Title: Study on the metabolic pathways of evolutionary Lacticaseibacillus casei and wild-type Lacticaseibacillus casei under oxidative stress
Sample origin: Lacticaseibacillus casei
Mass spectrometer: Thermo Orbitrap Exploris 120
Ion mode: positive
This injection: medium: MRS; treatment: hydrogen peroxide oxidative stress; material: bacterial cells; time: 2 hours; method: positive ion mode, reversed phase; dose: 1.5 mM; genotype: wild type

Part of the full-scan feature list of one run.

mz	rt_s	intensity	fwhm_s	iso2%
442.214	190	2.8e6	3	-
781.355	190	2.7e6	2	-
213.123	190	2.5e6	3	-
670.836	190	2.4e6	2	-
967.486	190	2.4e6	2	-
388.219	190	2.2e6	2	-
384.772	190	1.4e7	2	-
546.770	190	1.0e7	3	-
591.275	190	5.7e6	2	-
532.257	190	5.5e6	3	-
280.129	190	5.2e6	2	-
794.380	190	4.0e6	2	-
318.202	190	3.5e6	3	-
939.927	190	3.5e6	2	-
607.297	190	3.4e6	3	-
578.291	190	3.3e6	2	-
229.658	190	3.0e6	3	-
293.191	190	2.7e6	2	-
837.373	190	2.6e6	2	-
453.233	190	2.5e6	3	-
776.699	190	2.5e6	3	-
852.410	190	2.2e6	2	-
571.272	190	2.2e6	2	-
765.870	190	2.1e6	3	-
768.537	190	1.9e6	1	-
265.196	191	6.0e6	3	-
501.268	191	4.8e6	6	-
846.747	191	3.7e6	2	-
786.363	191	3.5e6	4	-
459.245	191	2.7e6	2	-
642.820	191	2.0e6	3	-
346.197	191	9.2e6	2	-
592.273	191	8.4e6	2	-
486.256	191	7.4e6	2	-
691.330	191	6.7e6	3	-
262.119	191	5.8e6	2	-
599.299	191	5.5e6	3	-
814.882	191	5.4e6	3	-
498.243	191	5.0e6	3	-
504.230	191	4.3e6	2	-
346.234	191	3.9e6	2	-
201.123	191	3.8e6	2	-
782.373	191	3.1e6	3	-
737.340	191	2.9e6	2	-
362.192	191	2.4e6	2	-
662.819	191	2.4e6	3	-
614.315	191	2.4e6	4	-
401.240	191	2.0e6	3	-
429.235	191	4.6e6	2	-
368.145	191	4.4e6	2	-
471.256	191	4.4e6	3	-
558.277	191	4.3e6	2	-
405.212	191	3.8e6	2	-
258.661	191	3.3e6	3	-
624.337	191	3.2e6	2	-
310.140	191	3.0e6	2	-
831.385	191	2.6e6	2	-
417.709	191	2.5e6	2	-
282.134	191	2.4e6	4	-
426.216	191	2.2e6	3	-
682.350	191	2.2e6	3	-
357.177	191	6.4e6	2	-
293.113	191	5.6e6	2	-
790.376	191	5.1e6	3	-
713.346	191	3.1e6	3	-
541.597	191	2.8e6	2	-
667.311	191	2.4e6	3	-
642.324	191	1.9e6	3	-
451.219	192	1.2e7	2	-
261.145	192	9.5e6	2	-
378.203	192	9.3e6	3	-
264.145	192	7.8e6	2	-
490.738	192	6.0e6	2	-
674.352	192	3.3e6	3	-
393.224	192	2.6e6	3	-
295.165	192	2.6e6	2	-
229.126	192	2.6e6	2	-
673.315	192	2.5e6	4	-
295.129	192	2.4e6	2	-
447.277	192	2.4e6	2	-
531.278	192	2.2e6	3	-
323.170	192	2.1e6	2	-
261.649	192	2.1e6	5	-
298.520	192	5.9e6	2	-
625.799	192	4.3e6	3	-
497.273	192	4.2e6	3	-
362.759	192	4.2e6	2	-
242.150	192	3.8e6	2	-
324.155	192	3.0e6	3	-
634.283	192	3.0e6	2	-
361.672	192	2.2e6	1	-
840.404	192	2.0e6	2	-
475.241	192	1.9e6	3	-
690.326	192	1.3e7	2	-
882.470	192	8.6e6	2	-
576.303	192	4.5e6	2	-
343.179	192	3.0e6	2	-
197.128	192	2.6e6	3	-
389.240	192	2.4e6	3	-
341.692	192	2.1e6	2	-
819.397	192	2.0e6	2	-
243.686	192	2.0e6	2	-
800.388	193	1.3e7	2	-
685.352	193	1.1e7	2	-
263.935	193	1.0e7	3	-
351.243	193	9.9e6	4	-
661.814	193	5.3e6	2	-
657.274	193	5.1e6	2	-
518.261	193	4.6e6	2	-
424.202	193	4.1e6	3	-
478.270	193	4.0e6	2	-
440.251	193	3.5e6	3	-
606.262	193	3.4e6	2	-
289.144	193	3.2e6	2	-
573.284	193	3.2e6	3	-
630.309	193	2.9e6	5	-
526.362	193	2.5e6	2	-
629.328	193	2.3e6	4	-
618.298	193	2.2e6	2	-
462.762	193	1.9e6	2	-
281.113	193	1.2e7	2	-
231.170	193	1.2e7	2	-
440.214	193	6.4e6	2	-
472.241	193	5.9e6	2	-
276.134	193	5.0e6	2	-
589.286	193	4.1e6	3	-
523.754	193	3.1e6	3	-
453.564	193	2.3e6	4	-
788.375	193	2.2e6	3	-
679.844	193	2.0e6	4	-
532.773	193	9.8e6	2	-
720.834	193	5.5e6	3	-
399.260	193	5.1e6	2	-
203.139	193	4.7e6	2	-
374.229	193	4.2e6	2	-
823.081	193	2.5e6	2	-
887.917	193	2.3e6	3	-
603.317	193	2.2e6	2	-
146.060	193	2.0e6	2	-
243.183	193	1.9e6	6	-
610.324	193	1.3e7	3	-
252.678	193	7.1e6	2	-
271.526	193	6.6e6	3	-
345.214	193	5.9e6	2	-
328.174	193	5.6e6	3	-
272.179	193	5.5e6	2	-
662.842	193	5.1e6	2	-
631.792	193	4.2e6	3	-
336.568	193	3.9e6	2	-
429.271	193	3.7e6	3	-
302.208	193	2.9e6	3	-
590.312	193	2.8e6	3	-
485.272	193	2.7e6	3	-
454.266	193	2.4e6	2	-
476.235	193	2.2e6	3	-
314.208	193	2.2e6	1	-
898.074	193	2.2e6	2	-
529.262	193	2.1e6	5	-
233.150	193	2.1e6	2	-
324.663	193	2.0e6	2	-
458.261	194	1.3e7	2	-
235.108	194	5.0e6	2	-
483.736	194	4.1e6	3	-
252.929	194	3.7e6	2	-
583.278	194	3.3e6	2	-
598.289	194	3.0e6	2	-
316.223	194	2.8e6	2	-
496.747	194	2.3e6	2	-
567.284	194	2.3e6	2	-
406.785	194	2.2e6	2	-
267.784	194	1.9e6	4	-
293.191	194	7.8e6	2	-
552.264	194	6.1e6	2	-
334.479	194	3.2e6	4	-
461.226	194	2.2e6	3	-
484.228	194	1.9e6	4	-
171.113	194	1.2e7	2	-
635.304	194	4.6e6	2	-
456.246	194	4.3e6	5	-
859.406	194	4.0e6	3	-
274.691	194	3.9e6	4	-
334.730	194	3.7e6	3	-
340.193	194	2.8e6	2	-
365.919	194	2.1e6	3	-
610.240	194	2.0e6	1	-
585.287	194	1.9e6	2	-
443.712	195	1.2e7	2	-
571.309	195	1.1e7	2	9
308.687	195	1.0e7	4	-
387.224	195	4.7e6	5	-
310.150	195	4.4e6	4	-
316.187	195	4.0e6	3	-
292.139	195	3.8e6	3	-
886.415	195	3.2e6	2	-
555.314	195	2.9e6	2	-
681.358	195	2.4e6	3	-
274.942	195	2.3e6	3	-
235.670	195	2.1e6	3	-
457.266	195	2.0e6	2	-
424.693	195	4.3e6	2	-
513.788	195	3.5e6	2	-
337.198	195	3.4e6	2	-
286.159	195	2.3e6	2	-
543.280	195	4.3e6	2	-
322.176	195	3.9e6	2	-
470.225	195	3.8e6	2	-
535.767	195	3.7e6	3	-
449.759	195	3.6e6	3	-
407.193	195	2.6e6	2	-
478.720	195	2.2e6	2	-
554.246	195	2.2e6	3	-
316.212	195	7.4e6	2	-
305.157	195	6.3e6	2	-
561.799	195	5.8e6	3	-
290.189	195	4.9e6	2	-
811.893	195	4.8e6	2	-
352.151	195	4.6e6	2	-
591.302	195	3.8e6	3	-
114.091	195	3.7e6	2	-
346.234	195	3.0e6	2	-
409.172	195	2.6e6	2	-
712.837	195	2.5e6	2	-
943.784	195	2.5e6	3	-
382.161	195	2.4e6	3	-
636.302	195	2.4e6	4	-
407.701	195	2.3e6	1	-
556.310	195	2.2e6	3	-
750.361	195	2.2e6	3	-
849.378	195	2.1e6	3	-
315.204	195	2.1e6	2	-
592.784	195	2.1e6	4	-
403.219	195	2.1e6	6	-
774.363	196	7.9e6	2	-
330.166	196	7.9e6	2	-
360.223	196	4.6e6	3	-
665.314	196	4.1e6	2	-
295.165	196	4.1e6	2	-
294.145	196	3.8e6	2	-
884.094	196	3.5e6	3	-
814.396	196	3.2e6	3	-
525.305	196	2.4e6	1	-
367.190	196	2.3e6	4	-
658.378	196	2.1e6	1	-
388.254	196	2.1e6	4	-
851.409	196	2.1e6	2	-
261.123	196	9.1e6	2	-
468.744	196	6.8e6	2	-
848.750	196	4.4e6	3	-
338.135	196	3.0e6	4	-
417.235	196	3.0e6	6	-
322.666	196	3.0e6	3	-
333.160	196	2.4e6	2	-
364.719	196	2.2e6	2	-
787.874	196	2.1e6	1	-
237.650	196	2.0e6	2	-
846.881	196	1.0e7	2	-
642.310	196	7.0e6	2	-
418.219	196	5.1e6	3	-
321.658	196	3.1e6	2	-
936.481	196	2.6e6	2	-
808.417	196	2.6e6	3	-
944.118	196	2.5e6	3	-
659.288	196	2.3e6	3	-
672.812	196	2.2e6	2	-
304.865	196	2.2e6	1	-
778.720	196	2.2e6	3	-
229.118	196	9.0e6	2	-
598.320	196	8.4e6	2	-
669.005	196	7.7e6	3	-
289.646	196	6.9e6	2	-
721.695	196	5.3e6	3	-
433.741	196	3.6e6	2	-
568.310	196	2.9e6	2	-
883.759	196	2.9e6	3	-
504.244	196	2.8e6	1	-
775.714	196	2.8e6	3	-
515.283	196	2.7e6	3	-
843.751	196	2.6e6	3	-
728.037	196	2.4e6	2	-
415.219	196	2.3e6	5	-
211.108	196	2.2e6	2	-
300.192	197	9.3e6	4	-
385.730	197	4.9e6	2	-
756.877	197	3.4e6	2	-
227.139	197	3.1e6	2	-
782.866	197	3.0e6	2	-
399.236	197	3.0e6	2	-
769.718	197	2.9e6	2	-
353.164	197	2.9e6	2	-
204.123	197	2.6e6	2	-
412.735	197	2.3e6	2	-
649.999	197	2.0e6	3	-
474.256	197	8.7e6	2	-
673.352	197	8.3e6	2	-
500.241	197	8.1e6	2	-
623.789	197	4.6e6	3	-
842.900	197	3.8e6	2	-
835.433	197	3.5e6	4	-
525.290	197	3.2e6	2	-
602.801	197	2.4e6	1	-
682.323	197	2.1e6	3	-
824.411	197	1.1e7	3	-
637.323	197	4.6e6	3	-
265.155	197	4.1e6	2	-
550.296	197	3.3e6	3	-
389.708	197	2.8e6	3	-
418.721	197	2.5e6	3	-
874.454	198	6.6e6	3	-
602.646	198	6.1e6	3	-
778.413	198	5.7e6	3	-
472.276	198	3.0e6	3	-
191.626	198	2.9e6	4	-
553.302	198	2.8e6	2	-
596.340	198	2.8e6	2	-
667.840	198	2.6e6	2	-
373.281	198	2.4e6	4	-
663.673	198	2.1e6	2	-
385.245	198	2.1e6	3	-
440.232	198	1.4e7	2	-
316.223	198	1.1e7	2	-
551.781	198	9.2e6	3	-
879.459	198	9.1e6	2	15
345.213	198	8.9e6	3	-
630.328	198	5.3e6	3	-
332.218	198	5.3e6	2	-
368.703	198	2.5e6	2	-
653.861	198	2.3e6	2	-
514.257	198	2.1e6	2	-
854.878	198	2.1e6	2	-
669.358	198	7.9e6	2	-
740.396	198	4.5e6	3	-
440.251	198	4.5e6	2	-
453.162	198	3.3e6	4	-
624.336	198	2.5e6	2	-
619.289	198	2.3e6	2	-
553.803	198	1.0e7	2	-
685.388	198	5.2e6	2	-
412.253	198	4.9e6	2	-
384.222	198	3.9e6	3	-
292.692	198	3.8e6	2	-
352.187	198	2.9e6	2	-
549.799	198	2.8e6	2	-
389.179	198	2.5e6	2	-
669.322	198	2.5e6	2	-
383.193	198	2.5e6	3	-
475.240	198	2.1e6	3	-
415.256	198	2.1e6	2	-
594.326	198	2.0e6	2	-
586.320	199	1.4e7	2	-
295.129	199	1.2e7	2	-
306.671	199	7.4e6	2	-
496.265	199	6.9e6	3	-
367.197	199	6.8e6	2	-
803.909	199	5.8e6	2	-
201.147	199	5.5e6	5	-
450.245	199	4.1e6	3	-
343.198	199	3.7e6	4	-
564.298	199	2.6e6	3	-
743.357	199	2.4e6	2	-
391.197	199	2.3e6	5	-
452.213	199	2.1e6	2	-
573.288	199	2.1e6	2	-
325.716	199	2.0e6	2	-
432.733	199	1.4e7	2	-
838.883	199	9.1e6	2	-
144.081	199	5.5e6	2	-
161.107	199	3.7e6	2	-
383.229	199	3.3e6	2	-
292.129	199	2.9e6	2	-
499.259	199	2.9e6	3	-
773.388	199	2.4e6	2	-
427.221	199	2.2e6	2	-
724.315	199	2.2e6	2	-
519.256	199	2.0e6	2	-
358.197	199	1.9e6	2	-
454.230	199	1.9e6	2	-
602.289	199	1.2e7	3	-
553.285	199	8.4e6	2	-
864.459	199	6.8e6	2	15
449.240	199	5.9e6	2	-
588.804	199	5.2e6	2	-
719.850	199	4.4e6	2	-
454.266	199	3.5e6	2	-
401.240	199	2.5e6	4	-
652.834	199	2.5e6	2	-
610.325	199	2.5e6	3	-
253.165	200	3.0e6	2	-
626.352	200	6.7e6	2	-
293.148	200	6.1e6	2	-
235.108	200	3.4e6	2	-
553.780	200	2.3e6	3	-
245.186	200	1.3e7	2	-
342.190	200	1.3e7	2	-
548.749	200	7.5e6	2	-
326.208	200	6.8e6	3	-
237.123	200	3.8e6	2	-
326.171	200	3.5e6	2	-
812.418	200	2.6e6	2	-
742.375	200	2.3e6	2	-
569.773	200	1.9e6	2	-
